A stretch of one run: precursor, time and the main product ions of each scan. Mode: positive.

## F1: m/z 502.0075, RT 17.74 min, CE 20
tall [above 50% of base peak]: 104.992,186.996,268.998. medium [10-50%]: 172.980,254.982,418.989,433.006. short [below 10%]: 90.977,188.000,270.001,336.985,351.001,419.993.

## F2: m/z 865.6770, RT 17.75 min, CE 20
tall [above 50% of base peak]: 268.998,433.006,515.009. medium [10-50%]: 500.994,597.010,679.018,761.016.

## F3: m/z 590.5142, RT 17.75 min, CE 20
tall [above 50% of base peak]: 268.998. medium [10-50%]: 104.993,186.996,254.983,351.002,418.989,433.006,500.992,515.009. short [below 10%]: 270.001,434.011,516.017,582.996.

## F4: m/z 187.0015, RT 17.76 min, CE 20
tall [above 50% of base peak]: 104.992.

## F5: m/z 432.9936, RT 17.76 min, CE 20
tall [above 50% of base peak]: 104.992,186.996,268.998.

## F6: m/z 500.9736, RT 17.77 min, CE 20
tall [above 50% of base peak]: 104.992,186.996,268.998. medium [10-50%]: 172.980,254.982,351.002,418.989,433.004. short [below 10%]: 270.001,336.986.

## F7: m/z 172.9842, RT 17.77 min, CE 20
tall [above 50% of base peak]: 90.977,104.992.

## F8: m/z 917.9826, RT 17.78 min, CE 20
tall [above 50% of base peak]: 433.005,515.009. medium [10-50%]: 268.997,500.992,516.008,597.012,598.019,664.996,679.012,761.013,829.003,843.022.

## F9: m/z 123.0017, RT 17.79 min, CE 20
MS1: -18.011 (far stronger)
tall [above 50% of base peak]: 81.031.

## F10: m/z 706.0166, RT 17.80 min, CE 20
tall [above 50% of base peak]: 268.998,433.004,515.012. medium [10-50%]: 104.994,186.995,254.984,351.002,418.987,500.988,597.016.

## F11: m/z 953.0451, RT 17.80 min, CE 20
tall [above 50% of base peak]: 433.004,515.011. medium [10-50%]: 268.999,501.001,597.017,679.018,761.019,843.026.

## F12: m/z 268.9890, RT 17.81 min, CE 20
tall [above 50% of base peak]: 104.992. medium [10-50%]: 186.996.

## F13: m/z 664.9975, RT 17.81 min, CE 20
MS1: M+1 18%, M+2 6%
tall [above 50% of base peak]: 268.999,500.993. medium [10-50%]: 186.995,254.982,351.001,418.990,433.007,515.008,582.997,664.999. short [below 10%]: 104.993,270.002,336.986,434.008,501.996,516.013.

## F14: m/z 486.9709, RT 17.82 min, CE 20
tall [above 50% of base peak]: 104.993,186.996,254.982,268.999.

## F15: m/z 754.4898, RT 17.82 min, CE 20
tall [above 50% of base peak]: 268.999,433.006,515.008. medium [10-50%]: 186.995,254.982,351.001,418.989,500.992,516.010,597.010,664.996,679.013. short [below 10%]: 104.993,270.000,434.008,582.993.

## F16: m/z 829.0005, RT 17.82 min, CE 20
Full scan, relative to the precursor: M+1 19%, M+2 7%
tall [above 50% of base peak]: 433.005,500.993,515.008. medium [10-50%]: 254.983,269.000,351.000,418.990,516.010,582.993,597.009,665.002,665.996,679.015,747.004,829.003.

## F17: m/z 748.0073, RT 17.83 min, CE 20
tall [above 50% of base peak]: 268.998,433.004. medium [10-50%]: 186.995,254.984,351.001,418.990,434.006,500.993,515.010,582.995,597.010,664.998. short [below 10%]: 501.997,583.998,679.011.

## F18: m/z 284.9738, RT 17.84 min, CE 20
tall [above 50% of base peak]: 104.993.

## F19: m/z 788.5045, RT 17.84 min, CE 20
tall [above 50% of base peak]: 268.998,433.006,515.010. medium [10-50%]: 186.996,351.003,500.991,516.011,597.011,679.017.

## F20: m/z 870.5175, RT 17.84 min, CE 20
tall [above 50% of base peak]: 433.007,515.008. medium [10-50%]: 268.995,500.995,597.009,679.017.

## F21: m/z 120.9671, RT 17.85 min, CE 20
tall [above 50% of base peak]: 81.032.

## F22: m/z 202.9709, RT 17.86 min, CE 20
tall [above 50% of base peak]: 104.992.

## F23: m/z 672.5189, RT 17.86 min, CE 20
tall [above 50% of base peak]: 268.998,433.006,515.009. medium [10-50%]: 104.992,186.995,254.983,351.003,418.992,500.994,597.012. short [below 10%]: 270.001,434.007,501.996,516.013,582.992,664.992.

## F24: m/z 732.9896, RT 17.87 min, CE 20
tall [above 50% of base peak]: 268.998,433.005,515.008. medium [10-50%]: 597.013.

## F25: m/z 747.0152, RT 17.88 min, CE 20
tall [above 50% of base peak]: 268.997,418.988,433.005,500.991,515.007. medium [10-50%]: 104.992,186.995,254.981,270.000,351.000,582.996,597.010,665.001. short [below 10%]: 434.004,516.009,583.997.

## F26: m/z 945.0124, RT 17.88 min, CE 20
tall [above 50% of base peak]: 268.997,433.004,515.008. medium [10-50%]: 597.009.

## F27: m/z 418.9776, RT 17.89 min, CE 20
tall [above 50% of base peak]: 104.993. medium [10-50%]: 186.996,254.982,268.998. short [below 10%]: 90.977,172.979.

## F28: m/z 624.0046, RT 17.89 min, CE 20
tall [above 50% of base peak]: 268.997. medium [10-50%]: 104.993,186.994,254.983,418.991,433.006,500.994,515.007.

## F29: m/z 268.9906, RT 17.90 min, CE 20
tall [above 50% of base peak]: 104.992. short [below 10%]: 186.996.

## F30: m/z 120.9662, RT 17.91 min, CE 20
tall [above 50% of base peak]: 81.031.

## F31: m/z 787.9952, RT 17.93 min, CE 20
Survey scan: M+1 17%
tall [above 50% of base peak]: 268.998,433.006,515.007. medium [10-50%]: 500.995,597.014,679.015.

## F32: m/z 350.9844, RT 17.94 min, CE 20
tall [above 50% of base peak]: 104.992. medium [10-50%]: 186.996,268.998.

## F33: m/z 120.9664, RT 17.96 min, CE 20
tall [above 50% of base peak]: 81.031.

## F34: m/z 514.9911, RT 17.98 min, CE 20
tall [above 50% of base peak]: 186.996,268.998. medium [10-50%]: 104.992,351.002,433.005. short [below 10%]: 270.002,434.009.

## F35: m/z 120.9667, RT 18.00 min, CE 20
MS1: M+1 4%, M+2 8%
tall [above 50% of base peak]: 81.031.

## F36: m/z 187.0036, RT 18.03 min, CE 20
tall [above 50% of base peak]: 104.992.

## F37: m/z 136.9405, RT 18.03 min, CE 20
tall [above 50% of base peak]: 81.031.

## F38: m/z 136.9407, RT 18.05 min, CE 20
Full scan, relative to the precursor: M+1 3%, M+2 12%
tall [above 50% of base peak]: 81.031.

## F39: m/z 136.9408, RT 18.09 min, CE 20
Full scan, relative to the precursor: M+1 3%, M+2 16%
tall [above 50% of base peak]: 81.031.

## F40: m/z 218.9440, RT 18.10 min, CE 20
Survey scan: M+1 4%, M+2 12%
tall [above 50% of base peak]: 136.941.

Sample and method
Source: Homo sapiens
Mass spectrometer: Bruker Impact II QqTOF
Material: serum
Clinical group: compensated NAFLD-related cirrhosis
Method: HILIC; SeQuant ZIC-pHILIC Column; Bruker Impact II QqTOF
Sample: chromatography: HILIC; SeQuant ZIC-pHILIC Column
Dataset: Cirrhosis-related metabolomics study
Repository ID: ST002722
